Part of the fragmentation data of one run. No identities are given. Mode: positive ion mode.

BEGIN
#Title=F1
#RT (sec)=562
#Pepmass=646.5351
mass      Abundance
-------------------
646.541   220
643.451   259
412.360   169
411.365   137
389.077   114
365.134   271
338.132   118
337.152   141
337.105   1000
325.249   98
269.714   98
262.196   106
255.232   137
214.157   110
204.134   106
149.058   102
115.110   94
107.052   110
END

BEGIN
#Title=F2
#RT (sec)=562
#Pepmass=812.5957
mass      Abundance
-------------------
812.595   986
810.706   72
810.620   558
810.115   987
809.686   91
809.616   1000
808.686   70
503.360   44
284.266   66
283.264   70
233.173   71
231.196   75
201.125   42
175.128   62
174.157   67
173.152   245
117.091   72
115.112   212
END

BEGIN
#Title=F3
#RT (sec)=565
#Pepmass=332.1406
mass      Abundance
-------------------
330.154   30
296.188   30
295.191   31
267.158   26
261.190   31
248.984   31
209.115   33
207.142   36
175.140   27
151.060   55
150.063   102
149.059   1000
147.073   29
135.002   36
107.968   29
106.033   27
105.034   266
END

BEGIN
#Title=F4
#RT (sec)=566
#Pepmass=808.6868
mass      Abundance
-------------------
808.689   589
806.604   225
804.558   238
503.344   147
487.327   160
429.279   208
371.238   147
365.135   273
308.265   173
284.264   255
283.261   1000
233.175   260
231.196   390
175.131   234
173.153   610
117.090   264
115.112   541
115.075   165
END

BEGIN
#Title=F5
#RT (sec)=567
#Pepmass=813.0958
mass      Abundance
-------------------
813.095   569
811.124   303
810.615   632
810.116   1000
809.615   543
804.089   51
371.248   50
365.139   95
347.277   53
284.264   70
283.262   122
231.196   49
185.132   58
175.130   49
174.158   50
173.153   471
117.089   100
115.110   102
END

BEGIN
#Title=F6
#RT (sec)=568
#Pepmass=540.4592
mass      Abundance
-------------------
538.427   112
537.532   94
524.497   91
523.490   142
522.492   317
504.473   170
366.147   76
282.278   84
250.253   122
212.177   84
212.133   256
211.132   1000
193.121   261
175.112   102
133.102   86
121.064   66
119.081   71
99.042    69
END

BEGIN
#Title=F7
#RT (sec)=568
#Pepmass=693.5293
mass      Abundance
-------------------
693.528   1000
691.479   151
691.436   156
690.518   251
689.963   151
689.916   141
607.613   141
562.467   136
438.016   161
381.957   146
381.111   291
363.284   216
283.259   146
255.233   221
231.206   146
175.137   206
173.155   126
102.072   161
END

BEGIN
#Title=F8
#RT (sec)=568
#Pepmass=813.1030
mass      Abundance
-------------------
813.096   596
811.468   60
811.120   230
810.620   929
810.117   1000
809.615   641
804.583   77
801.607   66
407.296   62
289.238   89
283.263   85
233.173   85
231.197   71
174.153   78
173.154   151
118.093   66
117.090   160
115.112   196
END

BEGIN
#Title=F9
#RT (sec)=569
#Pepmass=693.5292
mass      Abundance
-------------------
693.529   1000
692.014   58
691.031   48
685.526   41
685.019   61
543.383   43
382.115   43
381.109   112
365.134   67
309.282   89
281.245   53
269.718   43
261.147   40
256.238   41
231.195   45
173.153   74
117.091   81
115.113   51
END

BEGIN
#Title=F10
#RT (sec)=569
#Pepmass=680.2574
mass      Abundance
-------------------
367.140   41
366.137   215
365.135   1000
338.106   103
337.104   403
END

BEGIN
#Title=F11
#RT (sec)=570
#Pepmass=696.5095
mass      Abundance
-------------------
696.510   845
694.538   358
694.032   1000
693.529   955
688.012   72
685.522   115
685.021   71
381.108   64
356.788   80
299.240   67
283.261   65
281.242   87
250.197   60
232.190   100
173.154   185
159.138   64
117.091   93
115.111   139
END

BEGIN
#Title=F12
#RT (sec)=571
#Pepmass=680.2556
mass      Abundance
-------------------
367.142   44
366.138   225
365.135   1000
338.106   81
337.104   509
END

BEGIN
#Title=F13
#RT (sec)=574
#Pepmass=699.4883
mass      Abundance
-------------------
699.489   198
697.510   203
697.011   754
696.510   1000
696.008   791
695.519   36
687.490   50
445.312   36
429.275   54
369.259   45
272.191   38
233.171   59
231.193   35
214.152   44
173.152   50
163.074   35
117.089   50
115.111   72
END

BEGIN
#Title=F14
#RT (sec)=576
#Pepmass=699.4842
mass      Abundance
-------------------
699.490   204
697.513   140
697.010   455
696.510   1000
696.006   451
695.872   29
687.996   57
543.385   57
429.280   35
365.137   58
343.154   37
337.098   28
301.217   37
243.189   40
231.196   39
173.152   53
163.075   42
115.111   65
END

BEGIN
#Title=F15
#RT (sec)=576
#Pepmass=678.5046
mass      Abundance
-------------------
676.485   33
367.137   45
366.138   219
365.135   1000
338.106   65
337.104   428
END

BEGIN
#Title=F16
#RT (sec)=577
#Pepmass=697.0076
mass      Abundance
-------------------
697.011   545
695.031   201
694.533   504
694.035   1000
693.529   609
688.001   80
687.497   63
687.031   64
686.019   94
685.524   90
685.015   54
679.471   60
292.218   71
231.197   115
173.152   193
157.122   53
117.091   120
115.111   82
END

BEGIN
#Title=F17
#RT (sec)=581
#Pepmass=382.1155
mass      Abundance
-------------------
380.331   560
379.304   800
367.221   760
365.228   640
363.297   600
336.929   800
299.949   760
245.063   760
214.972   840
212.127   1000
175.959   960
161.132   920
153.103   800
107.967   960
END

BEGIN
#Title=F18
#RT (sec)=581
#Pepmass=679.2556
mass      Abundance
-------------------
367.138   35
366.140   256
365.135   1000
339.110   28
338.105   114
337.103   398
END

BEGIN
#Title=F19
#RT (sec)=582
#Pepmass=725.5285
mass      Abundance
-------------------
725.532   795
724.007   200
723.859   179
723.567   885
723.053   821
722.552   1000
722.317   284
721.864   326
714.527   290
388.281   195
381.106   448
365.131   247
338.109   247
337.102   242
283.260   363
233.074   205
173.152   342
117.090   174
END

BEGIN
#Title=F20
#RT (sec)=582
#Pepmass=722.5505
mass      Abundance
-------------------
722.551   1000
720.633   146
720.538   83
720.213   132
720.043   60
719.884   100
715.050   61
714.542   48
383.106   44
382.112   57
381.108   259
379.153   61
337.104   78
284.263   64
283.261   197
173.154   91
117.095   50
115.112   78
END

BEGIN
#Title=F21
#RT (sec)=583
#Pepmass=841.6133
mass      Abundance
-------------------
841.616   803
839.644   283
839.558   107
839.131   921
838.633   1000
804.821   103
508.285   110
487.318   93
385.798   90
369.258   121
365.134   162
337.103   141
247.183   90
227.197   166
185.129   152
175.137   145
173.154   224
121.101   93
END

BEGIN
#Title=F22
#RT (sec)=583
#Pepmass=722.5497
mass      Abundance
-------------------
722.551   1000
720.632   129
720.550   96
720.210   99
719.884   75
719.611   47
718.617   57
717.527   49
714.540   69
714.042   47
382.116   76
381.108   166
283.261   134
233.173   60
231.193   52
173.154   92
117.089   78
115.110   86
END

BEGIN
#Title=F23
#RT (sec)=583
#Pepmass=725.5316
mass      Abundance
-------------------
725.528   743
723.559   274
723.055   824
722.551   1000
722.208   58
721.879   51
721.639   76
715.544   60
714.539   99
714.039   76
381.109   192
365.141   81
347.269   64
337.104   61
233.178   51
173.153   96
117.088   121
115.111   114
END

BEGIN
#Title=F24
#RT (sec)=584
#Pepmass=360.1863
mass      Abundance
-------------------
164.078   132
163.075   1000
106.037   56
105.033   359
END

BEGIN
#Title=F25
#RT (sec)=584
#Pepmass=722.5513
mass      Abundance
-------------------
722.550   1000
720.884   42
720.632   59
720.538   41
720.205   43
719.619   37
716.513   35
714.542   45
714.038   82
381.106   92
365.137   42
283.263   145
233.171   72
231.195   65
175.134   46
173.152   117
117.090   117
115.074   34
END

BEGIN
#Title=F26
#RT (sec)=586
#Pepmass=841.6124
mass      Abundance
-------------------
841.615   859
839.637   981
839.135   734
838.634   1000
830.620   112
546.359   93
405.318   112
385.771   99
370.261   99
291.218   131
290.751   99
233.179   151
232.198   115
231.198   208
227.200   112
173.154   240
117.088   131
115.109   333
END

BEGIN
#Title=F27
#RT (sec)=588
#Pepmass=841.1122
mass      Abundance
-------------------
841.112   609
839.130   1000
838.724   71
838.638   819
837.793   56
831.132   79
830.621   56
733.520   50
719.493   54
429.269   54
311.216   79
233.174   88
175.136   75
174.159   73
173.154   227
121.118   54
117.091   106
115.111   227
END

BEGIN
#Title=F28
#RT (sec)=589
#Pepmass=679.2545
mass      Abundance
-------------------
367.139   44
366.138   229
365.135   1000
361.238   24
338.107   94
337.104   539
END

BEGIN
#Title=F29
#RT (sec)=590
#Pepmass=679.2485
mass      Abundance
-------------------
367.138   27
366.137   230
365.135   1000
339.107   24
338.106   62
337.103   502
283.261   32
END

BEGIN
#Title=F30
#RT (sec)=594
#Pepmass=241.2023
mass      Abundance
-------------------
241.202   1000
239.237   49
239.086   49
238.950   85
235.974   51
225.110   49
218.111   75
201.971   61
199.957   51
192.907   49
189.144   56
184.918   58
163.074   85
143.067   51
123.116   131
117.089   54
109.968   68
105.032   49
END

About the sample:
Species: Homo sapiens
MS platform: maXis
Sample: material: skin swab
Data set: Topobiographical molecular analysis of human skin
